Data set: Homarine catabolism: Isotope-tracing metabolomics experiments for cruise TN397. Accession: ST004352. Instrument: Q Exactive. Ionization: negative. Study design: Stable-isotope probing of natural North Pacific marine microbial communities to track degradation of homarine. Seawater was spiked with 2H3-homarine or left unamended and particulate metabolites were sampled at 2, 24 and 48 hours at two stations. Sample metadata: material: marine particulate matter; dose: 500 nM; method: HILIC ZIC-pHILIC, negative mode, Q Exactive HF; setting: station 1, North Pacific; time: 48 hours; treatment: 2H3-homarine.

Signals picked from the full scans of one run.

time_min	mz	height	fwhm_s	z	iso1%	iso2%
20.52	168.077	3.9e4	10	-	-	-
20.54	115.014	5.2e4	48	-	-	-
20.54	96.027	4.4e4	9	-	-	-
20.56	61.027	1.1e5	18	-	-	-
20.62	117.020	9.4e4	4	-	-	-
20.62	115.006	4.3e4	13	-	-	-
20.62	132.039	4.1e4	24	-	-	-
20.63	93.000	4.2e4	17	-	-	-
20.65	115.039	1.5e5	230	-	-	-
20.65	183.067	5.9e4	7	-	-	-
20.65	172.007	4.8e4	18	-	-	-
20.65	200.057	4.8e4	12	-	-	-
20.66	99.008	4.2e4	33	-	-	-
20.69	61.002	2.1e5	6	-	-	-
20.69	228.070	5.8e4	39	-	-	-
20.69	108.032	4.1e4	10	-	-	-
20.74	96.019	5.3e4	61	-	-	-
20.74	113.023	4.0e4	34	-	-	-
20.76	61.004	6.2e4	11	-	-	-
20.76	115.005	4.2e4	6	-	-	-
20.79	61.027	7.9e4	11	-	-	-
20.79	85.003	5.9e4	28	-	-	-
20.79	123.030	4.5e4	11	-	-	-
20.80	61.017	4.7e5	8	-	-	-
20.80	61.002	3.9e5	6	-	-	-
20.80	127.014	4.1e4	17	-	-	-
20.87	205.159	4.5e4	66	-	-	-
20.91	107.043	4.2e5	214	1	14	-
20.91	148.961	3.4e5	308	-	-	-
20.91	138.066	3.1e5	59	-	-	-
20.91	147.067	3.0e5	40	-	-	-
20.91	140.046	2.4e5	5	-	-	-
20.91	96.056	2.1e5	33	-	-	-
20.91	120.019	2.1e5	11	-	-	-
20.91	94.003	1.9e5	6	-	-	-
20.91	144.056	1.9e5	44	-	-	-
20.91	146.035	1.8e5	15	-	-	-
20.91	117.020	1.2e5	7	-	-	-
20.91	160.062	1.2e5	8	-	-	-
20.91	94.040	1.1e5	9	-	-	-
20.91	137.046	1.0e5	25	-	-	-
20.91	107.037	1.0e5	16	-	-	-
20.91	141.029	8.1e4	25	-	-	-
20.91	146.054	7.6e4	11	-	-	-
20.91	200.094	7.5e4	12	-	-	-
20.91	204.088	7.3e4	49	-	-	-
20.91	176.082	6.8e4	10	-	-	-
20.91	97.003	6.8e4	42	-	-	-
20.91	89.980	6.8e4	19	-	-	-
20.91	119.035	6.5e4	29	-	-	-
20.91	176.057	6.0e4	19	-	-	-
20.91	217.073	6.0e4	9	-	-	-
20.91	93.045	5.9e4	28	-	-	-
20.91	158.035	5.5e4	50	-	-	-
20.91	167.057	5.3e4	18	-	-	-
20.91	118.004	5.2e4	7	-	-	-
20.91	135.038	5.0e4	9	-	-	-
20.91	123.038	5.0e4	6	-	-	-
20.91	141.066	4.9e4	16	-	-	-
20.91	203.093	4.8e4	16	-	-	-
20.91	168.041	4.8e4	5	-	-	-
20.91	225.089	4.6e4	18	-	-	-
20.91	164.065	4.5e4	28	-	-	-
20.94	116.034	6.2e4	19	-	-	-
20.96	164.939	5.1e4	40	-	-	-
20.96	232.084	4.7e4	10	-	-	-
20.99	95.060	5.7e4	47	-	-	-
20.99	283.264	5.2e4	7	-	-	-
20.99	215.009	4.4e4	19	-	-	-
20.99	211.912	4.3e4	11	-	-	-
21.00	61.969	5.4e4	6	-	-	-
21.07	112.003	4.2e4	5	-	-	-
21.07	185.046	4.0e4	19	-	-	-
21.13	134.981	2.2e5	164	-	-	-
21.13	146.071	1.5e5	14	-	-	-
21.13	61.027	9.7e4	14	-	-	-
21.13	156.056	7.4e4	14	-	-	-
21.13	158.071	6.6e4	30	-	-	-
21.13	207.953	4.9e4	87	-	-	-
21.13	199.062	4.9e4	25	-	-	-
21.13	211.073	4.5e4	8	-	-	-
21.14	76.990	4.4e5	129	-	-	-
21.14	117.045	6.3e4	12	-	-	-
21.14	115.050	5.3e4	102	-	-	-
21.16	172.051	5.7e4	33	-	-	-
21.17	110.035	4.3e5	30	-	-	-
21.17	61.009	1.2e5	7	-	-	-
21.17	184.062	1.0e5	9	-	-	-
21.17	132.019	9.2e4	7	-	-	-
21.17	176.057	8.1e4	7	-	-	-
21.17	174.078	7.1e4	11	-	-	-
21.17	200.057	6.4e4	10	-	-	-
21.17	93.019	5.8e4	32	-	-	-
21.17	167.057	5.3e4	7	-	-	-
21.17	124.070	3.8e4	21	-	-	-
21.19	61.017	3.8e5	8	-	-	-
21.19	121.040	3.5e5	19	-	-	-
21.19	93.028	6.9e4	74	-	-	-
21.19	176.046	6.8e4	6	-	-	-
21.19	143.035	6.7e4	48	-	-	-
21.19	146.054	6.6e4	18	-	-	-
21.19	196.062	6.5e4	9	-	-	-
21.19	162.030	6.2e4	29	-	-	-
21.19	191.093	6.0e4	11	-	-	-
21.19	183.067	5.5e4	44	-	-	-
21.19	99.055	4.9e4	23	-	-	-
21.19	141.066	4.7e4	5	-	-	-
21.19	243.100	4.4e4	14	-	-	-
21.19	180.041	4.1e4	31	-	-	-
21.21	76.987	4.7e5	4	-	-	-
21.21	61.002	2.9e5	5	-	-	-
21.21	112.998	1.2e5	106	-	-	-
21.21	84.044	5.2e4	23	-	-	-
21.21	123.030	4.4e4	33	-	-	-
21.25	112.014	6.7e4	17	-	-	-
21.25	107.037	6.0e4	42	-	-	-
21.25	174.940	4.5e4	8	-	-	-
21.28	101.023	2.0e5	386	-	-	-
21.28	61.005	4.7e4	9	-	-	-
21.30	149.054	5.1e4	47	-	-	-
21.31	213.073	7.0e4	11	-	-	-
21.31	115.006	5.1e4	38	-	-	-
21.33	157.011	6.7e4	16	-	-	-
21.33	68.024	4.2e4	13	-	-	-
21.34	76.987	4.7e5	5	-	-	-
21.36	174.078	4.3e4	7	-	-	-
21.36	170.046	3.9e4	9	-	-	-
21.38	61.001	3.9e5	6	-	-	-
21.38	61.998	1.0e5	72	-	-	-
21.38	61.009	1.0e5	9	-	-	-
21.39	148.062	4.5e4	12	-	-	-
21.39	203.093	3.9e4	12	-	-	-
21.47	98.966	4.9e5	158	-	-	-
21.50	61.001	2.8e5	5	-	-	-
21.50	88.039	4.7e4	46	-	-	-
21.50	199.062	3.9e4	6	-	-	-
21.52	84.044	4.0e4	14	-	-	-
21.53	84.008	1.7e5	111	-	-	-
21.53	185.083	7.5e4	34	-	-	-
21.53	61.037	6.4e4	10	-	-	-
21.53	191.093	4.2e4	21	-	-	-
21.53	92.013	4.1e4	10	-	-	-
21.55	196.062	6.9e4	6	-	-	-
21.55	137.054	5.0e4	39	-	-	-
21.59	61.017	5.2e5	9	-	-	-
21.61	117.045	5.4e4	14	-	-	-
21.61	96.044	4.5e4	47	-	-	-
21.62	112.050	4.4e4	58	-	-	-
21.62	127.014	4.4e4	20	-	-	-
21.62	172.051	4.1e4	33	-	-	-
21.62	102.018	4.0e4	13	-	-	-
21.64	61.001	5.1e5	10	-	-	-
21.64	114.055	5.8e4	4	-	-	-
21.64	125.071	5.0e4	10	-	-	-
21.64	89.980	4.7e4	12	-	-	-
21.69	161.082	7.8e4	22	-	-	-
21.69	109.003	4.7e4	20	-	-	-
21.70	61.009	1.1e5	9	-	-	-
21.70	176.057	4.5e4	19	-	-	-
21.72	61.043	4.7e4	8	-	-	-
21.73	226.885	4.0e4	26	-	-	-
21.75	147.055	5.5e4	10	-	-	-
21.75	207.953	4.8e4	29	-	-	-
21.76	91.039	6.3e4	39	-	-	-
21.76	165.041	4.6e4	11	-	-	-
21.76	228.070	4.6e4	39	-	-	-
21.78	61.037	6.8e4	14	-	-	-
21.78	66.017	4.2e4	6	-	-	-
21.79	155.045	5.3e4	33	-	-	-
21.79	225.089	4.3e4	16	-	-	-
21.81	61.027	9.8e4	33	-	-	-
21.81	176.082	4.3e4	15	-	-	-
21.82	196.062	4.9e4	12	-	-	-
21.82	256.946	4.3e4	31	-	-	-
21.84	158.035	6.3e4	6	-	-	-
21.84	82.960	5.9e4	50	-	-	-
21.84	199.062	4.8e4	12	-	-	-
21.84	102.018	3.9e4	15	-	-	-
21.86	61.001	4.1e5	6	-	-	-
21.87	61.009	1.2e5	26	-	-	-
21.87	61.998	8.8e4	26	-	-	-
21.87	143.035	5.3e4	33	-	-	-
21.87	211.912	4.6e4	8	-	-	-
21.89	61.017	3.2e5	7	-	-	-
21.89	203.057	5.8e4	16	-	-	-
21.89	108.044	4.9e4	30	-	-	-
21.90	99.055	4.9e4	25	-	-	-
21.90	227.058	4.7e4	10	-	-	-
21.92	126.019	3.8e4	4	-	-	-
21.96	119.035	5.1e4	62	-	-	-
21.96	84.044	4.8e4	12	-	-	-
22.00	207.953	5.1e4	29	-	-	-
22.01	107.037	6.6e4	4	-	-	-
22.01	203.093	5.4e4	28	-	-	-
22.03	61.017	4.5e5	4	-	-	-
22.03	214.080	8.7e4	45	-	-	-
22.04	213.073	7.8e4	10	-	-	-
22.04	96.044	5.8e4	45	-	-	-
22.04	256.947	5.5e4	20	-	-	-
22.06	92.959	5.7e4	78	-	-	-
22.06	176.057	4.5e4	10	-	-	-
22.07	140.046	2.2e5	18	-	-	-
22.07	94.003	1.5e5	20	-	-	-
22.07	117.020	9.4e4	13	-	-	-
22.07	61.027	7.8e4	21	-	-	-
22.07	149.035	7.7e4	18	-	-	-
22.07	146.054	7.7e4	38	-	-	-
22.07	183.067	6.3e4	19	-	-	-
22.07	168.041	5.8e4	41	-	-	-
22.07	125.071	5.3e4	19	-	-	-
22.07	80.024	5.2e4	28	-	-	-
22.09	158.046	7.3e4	28	-	-	-
22.09	118.004	5.8e4	17	-	-	-
22.09	199.062	5.4e4	25	-	-	-
22.09	176.082	5.3e4	9	-	-	-
22.09	185.046	4.6e4	23	-	-	-
22.09	139.014	4.4e4	27	-	-	-
22.10	153.030	5.3e4	24	-	-	-
22.10	225.089	5.0e4	42	-	-	-
22.10	148.062	3.8e4	20	-	-	-
22.12	61.009	1.3e5	9	-	-	-
22.12	208.950	6.9e4	20	-	-	-
22.12	153.066	4.4e4	20	-	-	-
22.12	121.059	4.0e4	8	-	-	-
22.13	203.093	7.2e4	33	-	-	-
22.13	174.078	7.0e4	19	-	-	-
22.13	204.089	6.8e4	38	-	-	-
22.13	182.056	4.7e4	17	-	-	-
22.13	103.039	4.6e4	24	-	-	-
22.13	131.043	4.2e4	21	-	-	-
22.13	203.057	4.1e4	5	-	-	-
22.15	138.066	1.9e5	27	-	-	-
22.15	174.067	9.8e4	9	-	-	-
22.15	169.051	5.7e4	72	-	-	-
22.15	200.094	4.9e4	11	-	-	-
22.15	196.062	4.9e4	22	-	-	-
22.15	155.045	4.5e4	20	-	-	-
22.17	107.037	7.9e4	4	-	-	-
22.18	214.081	8.5e4	33	-	-	-
22.21	215.009	4.3e4	6	-	-	-
22.23	172.051	4.5e4	25	-	-	-
22.26	115.005	4.1e4	53	-	-	-
22.31	141.066	4.4e4	70	-	-	-
22.32	61.002	1.7e5	7	-	-	-
22.35	171.138	4.7e4	40	-	-	-
22.37	61.017	3.0e5	11	-	-	-
22.37	191.093	6.2e4	59	-	-	-
22.37	283.264	5.6e4	82	-	-	-
22.38	126.019	4.0e4	28	-	-	-
22.40	105.045	5.2e5	57	-	-	-
22.40	96.056	1.3e5	78	-	-	-
22.40	61.009	1.1e5	13	-	-	-
22.40	61.027	9.1e4	29	-	-	-
22.40	176.046	8.6e4	26	-	-	-
22.40	61.037	6.3e4	12	-	-	-
22.40	156.942	6.2e4	152	-	-	-
22.40	155.035	5.1e4	35	-	-	-
22.40	210.078	4.5e4	17	-	-	-
22.40	180.041	4.4e4	8	-	-	-
22.40	66.017	4.0e4	9	-	-	-
22.41	183.067	5.9e4	31	-	-	-
22.41	102.018	5.7e4	9	-	-	-
22.41	204.088	5.3e4	8	-	-	-
22.41	164.939	4.0e4	41	-	-	-
22.43	117.018	8.1e4	25	-	-	-
22.44	109.003	4.3e4	9	-	-	-
22.44	124.060	4.0e4	13	-	-	-
22.49	93.020	6.0e4	17	-	-	-
22.49	136.014	6.0e4	8	-	-	-
22.49	174.078	4.6e4	16	-	-	-
22.51	272.924	4.1e4	9	-	-	-
22.52	127.039	4.1e4	6	-	-	-
22.54	92.013	4.1e4	21	-	-	-
22.55	88.039	3.9e4	13	-	-	-
22.57	213.073	8.7e4	11	-	-	-
22.57	107.037	7.0e4	50	-	-	-
22.57	99.055	6.0e4	22	-	-	-
22.57	121.059	5.1e4	16	-	-	-
22.58	96.044	5.4e4	7	-	-	-
22.60	61.002	2.1e5	7	-	-	-
22.60	61.027	7.5e4	10	-	-	-
22.61	176.057	6.1e4	34	-	-	-
22.61	103.039	5.4e4	32	-	-	-
22.61	93.028	5.1e4	24	-	-	-
22.61	232.084	5.0e4	7	-	-	-
22.61	228.070	5.0e4	49	-	-	-
22.61	190.061	4.0e4	6	-	-	-
22.63	61.009	1.3e5	40	-	-	-
22.66	118.004	5.8e4	11	-	-	-
22.72	61.005	4.5e4	10	-	-	-
22.77	127.039	4.9e4	10	-	-	-
22.79	199.073	4.4e4	18	-	-	-
22.80	61.027	8.5e4	20	-	-	-
22.83	61.002	2.6e5	5	-	-	-
22.86	123.019	1.4e5	13	-	-	-
22.86	100.039	1.4e5	121	-	-	-
22.86	104.024	1.4e5	7	-	-	-
22.86	66.017	6.8e4	19	-	-	-
22.86	158.071	5.9e4	40	-	-	-
22.86	232.084	4.7e4	6	-	-	-
22.86	122.071	4.2e4	17	-	-	-
22.86	196.062	4.2e4	7	-	-	-
22.86	229.084	4.0e4	10	-	-	-
22.88	121.040	3.9e5	25	-	-	-
22.88	99.055	4.8e4	17	-	-	-
22.89	61.005	6.0e4	18	-	-	-
22.89	69.016	4.7e4	10	-	-	-
22.89	155.035	3.8e4	32	-	-	-
22.91	168.077	4.5e4	9	-	-	-
22.92	99.008	5.1e4	58	-	-	-
22.92	124.039	4.4e4	31	-	-	-
22.94	241.084	4.9e4	6	-	-	-
22.96	214.081	7.4e4	12	-	-	-
22.96	162.078	6.4e4	23	-	-	-
22.96	219.088	5.9e4	14	-	-	-
22.96	143.045	4.2e4	12	-	-	-
22.96	227.057	4.1e4	19	-	-	-
22.96	68.024	4.0e4	8	-	-	-
22.97	213.073	7.7e4	7	-	-	-
22.97	200.094	5.4e4	59	-	-	-
22.97	164.065	4.2e4	19	-	-	-
22.99	96.959	5.0e5	6	-	-	-
22.99	138.066	2.1e5	42	-	-	-
22.99	96.019	6.8e4	21	-	-	-
22.99	119.035	6.3e4	11	-	-	-
22.99	96.032	5.3e4	32	-	-	-
22.99	84.044	5.2e4	51	-	-	-
22.99	228.070	4.8e4	7	-	-	-
22.99	139.061	4.7e4	17	-	-	-
22.99	211.912	4.6e4	8	-	-	-
22.99	77.013	4.0e4	17	-	-	-
23.00	61.017	4.2e5	7	-	-	-
23.00	103.029	5.3e4	24	-	-	-
23.02	147.055	4.8e4	32	-	-	-
23.03	110.024	1.3e5	28	-	-	-
23.03	171.138	5.4e4	21	-	-	-
23.05	98.024	5.3e5	48	-	-	-
23.05	61.001	3.4e5	6	-	-	-
23.05	178.073	5.6e4	14	-	-	-
23.06	145.040	4.2e4	9	-	-	-
23.06	92.959	4.1e4	20	-	-	-
23.08	124.013	4.7e4	7	-	-	-
23.09	196.062	4.4e4	10	-	-	-
23.13	214.081	9.3e4	18	-	-	-
23.13	163.050	5.7e4	7	-	-	-
23.14	61.009	9.6e4	6	-	-	-
23.16	134.981	2.6e5	106	-	-	-
23.20	207.953	5.8e4	32	-	-	-
23.22	137.940	4.2e4	10	-	-	-
23.23	112.998	1.3e5	102	-	-	-
23.23	88.039	5.5e4	33	-	-	-
23.25	191.975	9.9e4	28	-	-	-
23.26	111.019	4.8e5	21	-	-	-
23.26	129.030	1.5e5	38	-	-	-
23.26	218.068	6.9e4	55	-	-	-
23.26	95.060	6.6e4	171	-	-	-
23.26	96.032	4.3e4	5	-	-	-
23.26	144.019	4.1e4	11	-	-	-
23.26	87.027	4.0e4	13	-	-	-
23.28	94.040	1.1e5	9	-	-	-
23.28	203.093	6.2e4	57	-	-	-
23.28	122.043	4.7e4	15	-	-	-
23.28	153.041	4.2e4	8	-	-	-
23.30	110.024	1.6e5	7	-	-	-
23.31	83.032	5.1e4	19	-	-	-
23.33	114.055	5.3e4	5	-	-	-
23.34	61.009	1.3e5	14	-	-	-
23.34	61.027	1.0e5	14	-	-	-
23.34	169.051	5.0e4	9	-	-	-
23.34	227.057	4.7e4	12	-	-	-
23.34	246.100	4.5e4	18	-	-	-
23.36	223.083	4.1e4	7	-	-	-
23.37	96.959	4.4e5	4	-	-	-
23.39	121.040	5.1e5	12	-	-	-
23.39	216.089	1.0e5	10	-	-	-
23.39	153.066	7.1e4	45	-	-	-
23.39	200.057	6.8e4	74	-	-	-
23.39	195.052	4.9e4	9	-	-	-
23.39	176.065	4.3e4	9	-	-	-
23.39	124.055	4.1e4	4	-	-	-
23.40	165.077	9.7e4	10	-	-	-
23.40	96.019	9.6e4	25	-	-	-
23.40	119.060	7.4e4	43	-	-	-
23.40	199.062	6.4e4	59	-	-	-
23.40	106.016	6.3e4	11	-	-	-
23.40	109.014	4.8e4	6	-	-	-
23.40	138.913	4.4e4	22	-	-	-
23.40	230.068	4.3e4	6	-	-	-
23.40	226.879	3.9e4	27	-	-	-
23.43	188.046	5.3e4	36	-	-	-
23.43	117.928	4.0e4	21	-	-	-
23.45	201.078	1.0e5	32	-	-	-
23.45	213.074	9.2e4	6	-	-	-
23.45	228.089	7.7e4	43	-	-	-
23.45	77.013	7.1e4	34	-	-	-
23.45	118.004	6.8e4	31	-	-	-
23.45	112.022	4.8e4	8	-	-	-
23.45	120.027	4.7e4	9	-	-	-
23.45	190.918	3.9e4	8	-	-	-
23.46	124.051	5.1e5	47	-	-	-
